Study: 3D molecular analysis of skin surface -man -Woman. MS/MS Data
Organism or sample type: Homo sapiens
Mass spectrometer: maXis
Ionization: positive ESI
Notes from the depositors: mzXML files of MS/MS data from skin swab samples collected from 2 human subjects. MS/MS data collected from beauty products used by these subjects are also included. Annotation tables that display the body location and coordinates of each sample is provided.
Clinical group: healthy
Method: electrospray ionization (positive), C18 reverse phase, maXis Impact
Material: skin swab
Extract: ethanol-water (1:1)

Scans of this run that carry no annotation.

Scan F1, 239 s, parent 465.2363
107.0504:42 200.9960:36 283.1629:52 307.1692:47 349.1781:33 363.1058:33 409.2302:45 427.1579:30 463.2521:41 465.2425:100

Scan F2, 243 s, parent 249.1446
117.9346:18 130.0495:22 149.0965:19 159.1191:18 175.0843:19 206.0570:25 218.1284:21 239.0643:22 247.0699:20 249.1463:100

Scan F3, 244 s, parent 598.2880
111.0125:35 167.0764:42 168.0897:33 184.0743:100 219.1733:37 226.1016:38 265.1269:38 385.1283:46 394.7411:35 444.1357:35

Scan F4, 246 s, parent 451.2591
135.0446:47 149.0673:39 181.0868:55 298.0232:43 324.0633:45 371.1870:38 407.1348:42 411.1244:40 449.1645:37 449.2513:100

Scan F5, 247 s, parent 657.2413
83.0423:25 125.0705:27 140.0470:38 180.9849:27 181.0509:100 235.0895:31 321.1414:26 339.1672:35 343.1038:54 344.1057:26

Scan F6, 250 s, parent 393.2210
123.1282:23 235.1016:24 315.2206:22 340.0306:22 353.1284:21 355.1134:21 375.2182:21 391.2108:56 391.2381:33 393.2257:100

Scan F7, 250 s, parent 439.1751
177.8603:42 179.0781:54 239.0949:44 303.0397:44 374.0643:42 376.1342:44 394.0922:46 432.6668:54 436.2347:44 437.2560:100

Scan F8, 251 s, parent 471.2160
137.0573:36 191.0771:30 219.0965:30 277.1483:32 280.1006:43 316.0694:32 345.8581:33 463.1383:36 469.2120:100 469.2929:31

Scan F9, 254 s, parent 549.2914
152.9534:62 232.1294:67 337.0963:98 340.9229:55 359.1454:58 425.2262:62 536.5962:60 547.2830:68 547.3257:100 549.2892:73

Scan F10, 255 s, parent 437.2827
119.0503:29 175.1026:32 212.1351:29 282.1094:32 396.2447:32 410.1360:31 411.9963:32 435.2328:83 435.2710:62 437.2876:100

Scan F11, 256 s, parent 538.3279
295.1814:55 347.0695:51 381.0177:59 425.1321:48 516.7238:56 523.2275:49 530.6793:55 535.2916:66 535.3226:100 536.3211:50

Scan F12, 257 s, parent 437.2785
125.0596:34 210.0908:36 233.2927:33 250.7944:50 331.8743:33 355.2078:39 417.1435:50 417.2451:41 435.2502:84 435.2600:100

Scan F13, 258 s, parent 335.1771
193.0771:74 210.0878:87 247.1605:71 264.0617:79 266.0610:74 277.1399:76 300.1642:75 312.9212:74 333.1716:100 333.2090:72

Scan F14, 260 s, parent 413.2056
111.0773:80 129.0549:78 138.0704:72 139.9878:75 150.0725:92 290.3015:92 355.2373:78 372.7644:90 397.2199:73 411.2757:100

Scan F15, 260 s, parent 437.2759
137.0760:26 193.0853:20 253.1414:21 295.0959:21 308.1998:21 335.8852:20 343.3271:20 356.3861:26 435.2359:100 435.2755:51

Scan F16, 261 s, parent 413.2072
113.0367:100 158.9057:82 169.1207:91 175.0815:77 209.1568:98 215.0176:86 223.1362:93 334.1401:95 411.1795:79 411.2570:84

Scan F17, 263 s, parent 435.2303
108.0503:40 145.0989:39 177.0648:46 207.0837:44 212.1002:40 237.0005:48 261.1102:44 389.2393:42 419.2720:73 433.2466:100

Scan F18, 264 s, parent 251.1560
88.9571:52 98.9805:79 146.9920:59 159.1844:72 167.1104:52 176.1366:100 214.1984:56 219.0729:66 233.1505:54 249.1457:66

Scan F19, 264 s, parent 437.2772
211.1304:50 258.8928:49 297.1270:41 319.2514:41 320.1161:41 402.2299:40 403.2605:41 432.1414:41 434.2609:51 435.2685:100

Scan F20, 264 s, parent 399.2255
133.0307:16 139.0780:18 213.1074:20 239.0119:21 250.1987:19 264.0971:17 335.1492:18 338.1141:17 383.2549:17 399.2302:100

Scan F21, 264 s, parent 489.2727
98.9686:19 109.0270:19 117.0673:19 151.0396:19 225.0760:19 261.1093:100 262.1018:23 365.2023:20 409.7976:19 411.2292:20

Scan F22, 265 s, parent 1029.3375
193.0853:100 199.0772:41 379.0854:39 417.2102:37 445.1719:45 483.1516:40 649.2303:56 775.2608:38 982.7635:39 1026.2810:38

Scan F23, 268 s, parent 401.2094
139.0710:30 157.0846:28 162.0702:26 185.8206:27 206.0257:32 232.0237:30 257.1602:30 367.2503:32 382.2770:27 401.2149:100

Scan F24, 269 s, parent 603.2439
137.0621:17 149.0625:23 261.1117:58 292.0747:17 345.2036:22 347.1403:16 363.1902:17 365.1360:100 366.1422:47 539.1498:17

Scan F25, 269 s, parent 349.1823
114.0549:100 167.1492:83 184.1071:85 198.0761:87 223.1662:98 252.1389:78 267.1107:100 293.1812:78 322.0923:83 327.6707:93

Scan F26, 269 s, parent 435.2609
223.0592:65 261.1002:73 263.1150:69 268.0158:70 287.1263:71 293.1063:65 377.2202:66 419.2531:66 433.2269:84 433.2608:100

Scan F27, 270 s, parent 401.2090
153.1384:89 157.0907:84 190.0251:73 213.1048:100 229.0863:80 330.0783:92 341.0744:72 355.1928:81 379.0976:91 383.2476:73

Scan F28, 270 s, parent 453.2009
155.9865:22 182.9909:21 311.9117:22 335.1768:31 370.1220:22 399.2502:24 417.2086:23 419.2682:22 451.2647:100 453.2070:78

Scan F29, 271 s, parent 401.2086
95.0520:95 97.1063:91 121.0720:86 161.0480:84 227.1411:86 263.0977:77 267.2797:100 309.3541:81 367.2744:92 385.3658:81

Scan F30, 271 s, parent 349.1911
121.1026:100 173.1146:90 183.1118:87 232.1387:87 261.0719:77 291.1772:72 293.1401:90 296.0849:97 301.0199:75 329.1420:84

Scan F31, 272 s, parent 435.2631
187.0787:40 208.0847:39 213.1245:43 305.1362:54 321.1212:42 401.2072:63 424.2134:37 432.2076:41 433.2173:100 433.2536:57

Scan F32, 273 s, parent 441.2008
130.0425:65 160.9923:64 191.0549:85 195.0565:73 195.0898:67 205.1263:65 239.1255:79 261.1102:65 409.1084:100 439.1907:68

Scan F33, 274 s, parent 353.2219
136.9337:56 139.1177:55 168.0507:49 217.1210:52 275.1987:51 277.1833:61 315.0508:59 333.1693:57 350.6640:57 351.2079:100

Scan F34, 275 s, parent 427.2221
135.0422:56 182.0521:54 210.1078:72 227.1770:45 257.1886:68 285.1765:47 380.0198:46 403.1804:56 425.2083:70 425.2489:100

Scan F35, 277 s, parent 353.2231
207.0724:42 215.1228:47 260.1401:46 295.1028:40 317.1693:42 334.2095:49 336.2246:38 337.0865:38 346.1617:52 351.2201:100

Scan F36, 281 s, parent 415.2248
97.1023:40 135.0884:40 171.1044:43 184.7798:53 224.0110:38 227.1321:100 228.1259:44 370.1441:38 395.2466:38 399.2651:50

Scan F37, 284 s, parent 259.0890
121.1003:78 159.1440:73 173.1380:80 184.1041:100 198.0954:88 215.0992:92 225.1474:82 236.0966:98 257.1328:75 257.2464:94

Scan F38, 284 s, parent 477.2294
138.0657:44 235.1351:50 247.0758:47 247.1290:50 259.0827:47 261.1104:52 262.1404:45 385.1779:50 457.2018:85 475.2877:100

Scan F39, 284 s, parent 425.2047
136.0850:58 171.0518:82 199.0658:61 239.1306:87 240.1423:58 250.8600:63 273.1653:65 282.1293:61 373.7716:100 423.2329:92

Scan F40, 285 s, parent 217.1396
97.1024:41 98.1053:33 125.0975:76 131.0865:18 144.0317:19 177.0883:45 199.0857:21 199.1321:50 200.1343:25 217.1429:100

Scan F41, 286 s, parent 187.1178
115.0133:100 134.9498:80 140.1127:80

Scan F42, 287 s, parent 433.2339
145.0989:20 227.1243:46 245.1435:41 397.2181:20 411.8588:19 415.2325:100 416.2352:56 417.2281:25 417.9440:22 431.2148:22

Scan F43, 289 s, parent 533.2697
149.0915:77 264.1003:89 272.2419:77 299.0582:86 342.1665:91 365.1490:81 395.1956:100 401.2126:95 477.7116:77 533.2625:100

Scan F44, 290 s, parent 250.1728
88.0284:14 124.0819:15 158.9633:16 204.8699:17 217.0799:20 226.0712:17 228.1107:15 231.1297:14 233.1585:14 250.1762:100

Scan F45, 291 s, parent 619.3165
285.1044:100 349.1561:86 352.2199:77 402.1177:75 424.6722:77 476.1290:94 501.9545:74 528.6633:80 595.1773:85 617.2936:94

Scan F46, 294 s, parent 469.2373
99.0478:22 231.1784:21 243.1219:22 247.1323:22 368.0758:22 428.1414:25 467.2232:45 467.2458:30 467.2603:46 469.2403:100

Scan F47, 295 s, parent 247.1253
94.9356:85 130.9975:82 135.0506:71 141.1085:69 184.0933:95 186.9506:78 205.2432:80 216.1045:100 228.0987:71 245.0963:80

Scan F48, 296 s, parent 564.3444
130.8427:65 179.1473:59 308.0878:60 349.1748:57 363.2078:49 372.1572:52 428.2152:49 509.9907:48 561.3409:100 564.3517:52

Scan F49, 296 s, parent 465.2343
118.0923:66 162.1155:100 201.1549:67 223.0945:71 279.1485:62 306.2181:66 309.1647:58 323.0425:60 409.2776:68 463.2346:66

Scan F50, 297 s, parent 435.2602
111.9748:37 219.1316:27 222.1887:28 243.1123:26 276.1603:28 278.1916:25 352.2199:24 376.2306:27 393.2233:25 433.2479:100

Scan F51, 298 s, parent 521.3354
250.1733:33 265.1086:39 317.1847:31 325.2248:31 396.1890:36 488.7014:33 495.1774:37 519.2794:61 519.3104:100 519.6730:39

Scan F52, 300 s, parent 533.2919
244.2589:39 281.1407:31 289.1327:41 290.1488:30 319.1527:34 327.1445:29 373.1756:32 375.1776:30 443.2337:30 533.2934:100

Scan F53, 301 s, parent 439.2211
93.0754:66 137.0551:88 222.0140:81 229.0529:70 260.2204:73 263.0793:66 368.7521:73 395.1720:79 437.2478:100 437.2840:67

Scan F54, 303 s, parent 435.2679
116.0207:20 220.1345:15 244.1717:16 286.9369:17 349.1375:18 399.2850:15 416.2336:16 419.2795:22 433.2579:34 435.2719:100

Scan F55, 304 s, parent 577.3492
177.0532:40 337.1059:41 356.6602:41 416.6956:45 477.2980:43 483.1512:40 557.2949:42 574.3124:46 574.8295:48 575.3212:100

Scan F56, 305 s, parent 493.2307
109.0643:50 155.0802:53 227.0899:45 293.2080:50 300.1604:46 439.6832:47 464.1966:46 490.3616:70 491.2531:46 491.2981:100

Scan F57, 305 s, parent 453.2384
143.1039:22 223.0470:20 227.1169:19 258.0798:23 343.1426:23 445.7177:24 451.2272:24 451.2677:51 451.2956:29 453.2449:100

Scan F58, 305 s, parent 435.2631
114.9983:16 136.1221:15 255.0957:14 255.1689:14 321.2493:14 379.1472:15 397.1841:16 429.1342:14 433.2539:41 435.2663:100

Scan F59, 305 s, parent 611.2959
152.1177:40 191.1403:36 223.1213:41 307.1837:37 442.2453:42 456.2505:50 500.2393:36 609.2581:48 609.2725:73 611.2963:100

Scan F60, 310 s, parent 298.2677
110.0623:42 133.1018:39 155.1795:39 178.9371:43 181.1215:49 239.1042:45 250.2509:57 257.2477:80 280.2662:100 281.2668:43
